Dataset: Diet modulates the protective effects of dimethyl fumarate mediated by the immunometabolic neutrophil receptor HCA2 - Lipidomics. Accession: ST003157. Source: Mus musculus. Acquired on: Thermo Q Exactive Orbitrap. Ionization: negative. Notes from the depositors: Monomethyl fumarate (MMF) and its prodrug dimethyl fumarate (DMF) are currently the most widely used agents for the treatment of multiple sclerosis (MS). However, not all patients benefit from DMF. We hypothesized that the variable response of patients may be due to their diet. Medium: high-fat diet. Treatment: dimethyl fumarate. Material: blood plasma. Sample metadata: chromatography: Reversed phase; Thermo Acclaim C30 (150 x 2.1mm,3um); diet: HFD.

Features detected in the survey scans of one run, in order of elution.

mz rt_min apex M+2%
327.180 2.25 4.0e4 -
536.299 2.27 2.1e5 -
476.278 2.27 8.6e4 -
391.285 2.32 6.1e5 -
311.222 2.32 2.9e5 -
630.303 2.32 2.0e5 -
606.342 2.32 1.7e5 -
687.276 2.32 1.5e5 -
277.217 2.32 1.4e5 -
648.274 2.32 9.5e4 -
353.200 2.36 2.8e5 -
429.300 2.40 3.5e5 -
680.318 2.43 4.5e5 -
315.040 2.81 2.7e5 -
293.175 2.81 1.9e5 -
329.248 2.89 7.2e5 -
305.248 2.89 6.4e5 -
1672.996 2.89 4.0e5 -
1605.006 2.94 7.5e5 -
682.332 2.94 4.6e5 -
676.305 2.94 4.6e5 -
330.251 2.94 3.3e5 -
530.302 3.09 7.0e5 -
1666.966 3.14 6.1e5 -
528.308 3.27 4.8e5 -
702.320 3.37 5.1e5 -
1926.170 3.42 3.9e5 -
2014.220 3.42 3.1e5 -
344.997 3.42 1.2e5 -
653.405 3.47 6.8e5 -
524.335 3.47 6.7e5 -
464.314 3.47 5.3e5 -
1882.144 3.47 4.5e5 59
1970.194 3.47 3.2e5 80
307.264 3.47 2.3e5 -
2016.229 3.47 2.2e5 -
2058.248 3.47 2.0e5 -
660.349 3.47 1.8e5 -
1929.181 3.47 1.1e5 -
614.345 3.47 7.7e4 -
1838.119 3.51 4.0e5 65
565.333 3.51 8.2e4 -
1794.093 3.56 4.6e5 54
1706.043 3.56 4.0e5 58
1750.068 3.56 3.8e5 55
315.041 3.56 1.6e5 -
582.356 3.56 1.6e5 -
642.378 3.56 1.2e5 -
300.004 3.56 6.9e4 -
662.326 3.56 4.4e4 -
622.333 3.60 3.4e5 -
1662.017 3.60 3.2e5 48
1617.990 3.60 2.6e5 48
269.248 3.60 1.9e5 -
594.339 3.60 1.4e5 -
505.313 3.60 8.4e4 -
377.245 3.60 6.6e4 -
562.314 3.60 5.1e4 -
624.392 3.60 4.7e4 -
436.283 3.65 6.7e5 -
413.306 3.65 2.5e5 -
1573.964 3.65 1.8e5 43
690.320 3.65 1.5e5 -
494.288 3.65 1.4e5 -
1229.332 3.65 1.3e5 36
758.308 3.65 8.0e4 -
598.372 3.65 7.6e4 -
544.317 3.65 5.6e4 -
568.176 3.65 4.2e4 -
570.171 3.70 6.1e5 -
602.161 3.70 3.2e5 11
1529.938 3.70 1.4e5 32
682.149 3.70 1.3e5 -
1485.915 3.70 1.0e5 -
674.184 3.70 8.7e4 -
674.219 3.70 7.5e4 -
341.999 3.70 4.5e4 -
676.162 3.70 3.8e4 -
580.361 3.75 5.0e5 -
520.340 3.75 3.3e5 -
462.299 3.75 2.2e5 -
466.293 3.75 1.9e5 -
618.377 3.75 8.3e4 -
558.356 3.75 8.3e4 -
750.137 3.75 7.5e4 -
485.068 3.78 5.0e5 -
557.107 3.78 4.9e5 -
670.028 3.78 3.8e5 -
678.078 3.82 4.6e5 -
489.277 3.82 2.1e5 -
313.238 3.82 1.8e5 -
325.184 3.82 1.5e5 -
489.358 3.82 7.5e4 -
772.323 3.84 4.6e5 -
705.340 3.84 3.6e5 -
714.291 3.84 3.1e5 -
1137.523 3.84 2.3e5 -
585.351 3.84 1.9e5 -
782.279 3.84 1.8e5 -
373.310 3.84 1.8e5 -
694.429 3.84 1.8e5 -
419.316 3.84 1.8e5 -
850.266 3.84 1.3e5 -
533.383 3.84 8.9e4 -
1149.683 3.89 3.0e5 -
393.300 3.89 2.5e5 -
297.243 3.89 7.4e4 -
1819.048 3.96 5.8e5 -
2343.394 3.96 5.4e5 -
728.307 3.96 2.1e5 -
608.264 3.99 7.0e5 -
1191.646 3.99 6.0e5 -
1081.696 3.99 5.1e5 -
1259.632 3.99 3.6e5 -
509.289 4.05 5.3e5 -
309.279 4.05 3.2e5 -
867.359 4.05 3.1e5 -
1071.658 4.14 5.6e5 -
361.163 4.14 3.2e5 -
840.312 4.16 3.0e5 -
908.299 4.16 2.4e5 -
616.284 4.16 1.9e5 -
581.455 4.16 1.6e5 -
804.262 4.16 1.4e5 -
1431.662 4.16 1.4e5 -
566.347 4.16 1.2e5 -
825.108 4.20 5.4e5 24
830.283 4.20 7.6e4 -
409.311 4.20 7.6e4 -
481.331 4.20 5.5e4 -
884.339 4.20 4.9e4 -
391.246 4.20 4.5e4 -
976.287 4.22 1.2e5 -
441.203 4.22 1.1e5 -
560.372 4.22 8.3e4 -
797.113 4.22 8.0e4 -
842.097 4.22 7.0e4 -
990.305 4.22 6.0e4 -
403.321 4.22 3.9e4 -
399.237 4.25 1.0e5 -
443.315 4.25 7.2e4 -
539.432 4.25 6.3e4 -
313.078 4.25 5.4e4 -
1112.263 4.25 4.3e4 -
753.099 4.25 4.0e4 -
645.130 4.25 3.9e4 -
395.244 4.25 3.7e4 -
396.218 4.27 4.7e5 -
655.160 4.27 1.3e5 48
875.532 4.27 4.6e4 -
1106.620 4.27 3.8e4 -
1128.603 4.27 3.6e4 -
646.131 4.27 3.4e4 -
605.239 4.29 2.7e5 8
445.332 4.29 2.3e5 -
627.221 4.29 1.5e5 -
467.314 4.29 9.1e4 -
649.203 4.29 8.7e4 -
492.346 4.29 7.9e4 -
494.327 4.29 7.6e4 -
552.367 4.29 7.6e4 -
744.048 4.29 6.1e4 68
299.259 4.29 5.7e4 -
673.227 4.29 5.2e4 -
752.098 4.29 5.0e4 -
329.249 4.32 2.6e5 -
589.448 4.32 2.1e5 -
859.538 4.32 1.3e5 18
397.236 4.32 5.2e4 -
475.179 4.32 5.1e4 -
611.430 4.32 4.9e4 -
455.121 4.32 3.8e4 -
609.474 4.35 3.4e4 -
526.294 4.35 3.2e4 -
481.300 4.37 4.9e5 4
718.354 4.37 1.4e5 -
491.323 4.37 6.9e4 -
854.329 4.37 5.6e4 -
922.316 4.37 5.4e4 -
353.270 4.37 4.0e4 -
626.405 4.37 3.2e4 -
429.338 4.37 3.1e4 -
464.315 4.41 7.2e5 -
494.362 4.41 5.4e5 5
467.374 4.41 5.3e5 5
537.417 4.41 4.6e5 6
554.383 4.41 4.5e5 7
463.289 4.41 2.4e5 -
650.366 4.41 2.2e5 9
981.131 4.41 1.6e5 32
489.357 4.41 1.5e5 -
297.280 4.41 1.2e5 -
559.399 4.41 1.0e5 -
786.341 4.41 9.5e4 -
971.102 4.41 6.7e4 52
485.069 4.41 5.7e4 -
532.303 4.41 5.7e4 -
622.371 4.41 4.0e4 -
389.343 4.41 3.7e4 -
998.121 4.44 9.1e4 35
433.333 4.44 7.8e4 -
524.336 4.44 4.8e4 -
565.448 4.44 4.7e4 -
974.565 4.44 4.6e4 -
836.080 4.44 4.0e4 -
662.442 4.48 3.4e4 -
466.331 4.50 3.1e5 -
517.390 4.50 1.4e5 -
722.463 4.50 8.3e4 -
403.359 4.50 5.1e4 -
539.372 4.50 4.3e4 -
444.316 4.50 3.8e4 -
455.315 4.50 3.3e4 -
447.349 4.53 3.0e5 -
469.330 4.53 1.3e5 -
511.347 4.53 8.8e4 -
776.516 4.53 5.5e4 -
591.464 4.56 2.2e5 -
501.315 4.58 5.5e5 5
613.447 4.58 5.7e4 -
670.447 4.58 4.6e4 -
452.279 4.58 4.2e4 -
569.303 4.58 3.3e4 -
423.328 4.61 1.5e5 -
427.359 4.61 6.2e4 -
589.318 4.63 4.7e4 -
449.399 4.63 3.5e4 -
545.293 4.65 1.5e5 -
562.283 4.65 7.9e4 -
613.280 4.65 4.9e4 -
331.265 4.65 3.2e4 -
463.289 4.68 2.6e5 -
929.581 4.68 1.9e5 -
1165.686 4.68 1.2e5 -
493.391 4.68 9.3e4 -
709.433 4.68 6.9e4 -
665.357 4.68 6.1e4 -
1225.780 4.68 5.3e4 -
485.338 4.68 5.2e4 -
749.256 4.68 5.1e4 -
696.462 4.68 4.4e4 -
632.925 4.68 4.3e4 -
670.902 4.68 3.9e4 -
703.507 4.68 3.9e4 -
615.946 4.68 3.9e4 -
578.870 4.68 3.8e4 -
531.277 4.68 3.4e4 -
724.875 4.68 3.2e4 -
967.573 4.70 3.9e5 44
471.346 4.70 3.6e5 -
994.592 4.70 2.4e5 20
361.164 4.70 2.0e5 -
520.911 4.70 1.9e5 -
588.898 4.70 1.8e5 -
323.220 4.70 1.4e5 -
431.353 4.70 1.2e5 -
977.602 4.70 1.1e5 -
656.886 4.70 1.0e5 -
931.594 4.70 9.8e4 -
340.211 4.70 9.7e4 -
611.398 4.70 8.8e4 -
378.154 4.70 8.4e4 -
355.158 4.70 8.1e4 -
457.083 4.70 7.7e4 -
602.914 4.70 7.1e4 -
452.923 4.70 6.3e4 -
255.233 4.70 6.1e4 -
547.958 4.70 5.8e4 -
534.927 4.70 5.4e4 -
515.373 4.70 5.2e4 -
564.937 4.70 5.2e4 -
435.349 4.70 4.9e4 -
475.328 4.70 4.8e4 -
917.579 4.70 4.4e4 -
514.893 4.70 4.4e4 -
751.922 4.70 4.2e4 -
595.436 4.70 4.0e4 -
481.333 4.70 3.9e4 -
646.858 4.70 3.8e4 -
423.348 4.70 3.7e4 -
539.334 4.70 3.7e4 -
675.308 4.70 3.6e4 -
885.231 4.70 3.6e4 -
510.882 4.70 3.4e4 -
582.882 4.70 3.3e4 -
496.950 4.70 3.2e4 -
656.399 4.70 3.2e4 -
315.042 4.75 1.8e5 -
401.163 4.75 1.2e5 -
547.094 4.75 1.1e5 -
515.330 4.75 9.4e4 -
391.135 4.75 9.0e4 -
563.432 4.75 7.5e4 -
311.169 4.75 7.1e4 -
381.106 4.75 6.2e4 -
605.126 4.75 5.1e4 -
598.854 4.75 5.0e4 -
383.103 4.75 4.5e4 -
834.552 4.75 4.5e4 -
601.370 4.75 4.4e4 -
472.834 4.75 3.2e4 -
473.364 4.78 2.4e5 -
427.179 4.78 2.0e5 -
293.176 4.78 2.0e5 -
809.361 4.78 1.2e5 -
573.110 4.78 1.1e5 -
472.177 4.78 6.8e4 -
495.406 4.78 5.9e4 -
509.329 4.78 4.8e4 -
381.174 4.78 4.7e4 -
563.154 4.78 4.6e4 -
563.081 4.78 4.4e4 -
1010.582 4.78 3.6e4 -
825.150 4.78 3.4e4 -
983.564 4.78 3.2e4 -
281.249 4.80 2.6e5 -
622.410 4.80 2.4e5 -
441.088 4.80 2.1e5 -
663.430 4.80 1.8e5 -
417.150 4.80 1.5e5 23
349.236 4.80 1.2e5 -
708.489 4.80 1.0e5 -
407.122 4.80 1.0e5 68
653.402 4.80 9.0e4 28
366.226 4.80 9.0e4 -
631.142 4.80 8.6e4 -
867.394 4.80 8.5e4 -
344.998 4.80 7.8e4 -
585.487 4.80 6.7e4 -
708.429 4.80 6.6e4 -
936.334 4.80 6.1e4 -
799.332 4.80 5.8e4 -
411.207 4.80 5.8e4 -
947.590 4.80 5.7e4 -
495.167 4.80 5.1e4 -
437.310 4.80 4.3e4 -
373.160 4.80 3.9e4 -
636.431 4.80 3.6e4 -
587.125 4.80 3.6e4 -
757.162 4.80 3.6e4 -
485.211 4.80 3.3e4 -
496.349 4.80 3.2e4 -
562.389 4.82 2.1e5 -
664.383 4.82 1.8e5 -
732.370 4.82 1.3e5 -
442.095 4.82 1.2e5 -
800.359 4.82 9.9e4 -
868.345 4.82 8.7e4 -
311.296 4.82 8.1e4 -
1004.320 4.82 5.5e4 -
721.463 4.82 3.8e4 -
613.415 4.82 3.7e4 -
1072.308 4.82 3.7e4 -
690.398 4.82 3.2e4 -
701.528 4.86 1.1e5 -
429.374 4.86 8.7e4 -
663.473 4.86 4.7e4 -
603.452 4.86 4.3e4 -
764.307 4.86 3.4e4 -
433.333 4.88 4.9e4 -
958.571 4.91 1.0e5 -
545.422 4.94 1.0e5 -
475.379 4.97 2.2e5 -
987.621 5.01 1.8e5 -
648.425 5.01 1.6e5 -
900.277 5.01 1.4e5 -
519.406 5.01 1.0e5 -
713.293 5.01 9.2e4 -
611.235 5.03 7.1e5 -
737.254 5.03 5.7e5 -
1157.560 5.03 5.2e5 -
523.263 5.03 5.0e5 35
815.197 5.03 4.5e5 -
491.320 5.03 4.2e5 -
679.222 5.03 4.1e5 -
1225.546 5.03 3.6e5 -
595.262 5.03 3.2e5 -
832.289 5.03 3.1e5 -
1011.557 5.03 1.9e5 -
883.186 5.03 1.8e5 -
615.461 5.03 1.3e5 -
459.327 5.03 1.3e5 -
645.306 5.03 1.2e5 -
300.005 5.03 1.1e5 -
616.465 5.03 1.0e5 -
378.153 5.03 1.0e5 -
805.242 5.06 3.4e5 -
1293.530 5.06 2.4e5 -
747.210 5.06 1.8e5 -
873.229 5.06 1.8e5 -
575.469 5.06 1.6e5 -
941.217 5.06 1.5e5 -
829.213 5.06 1.4e5 -
435.348 5.06 1.2e5 -
751.268 5.06 1.1e5 -
593.479 5.10 5.7e5 -
594.482 5.10 3.8e5 -
574.456 5.10 1.8e5 -
1009.204 5.10 1.4e5 -
849.267 5.10 1.1e5 -
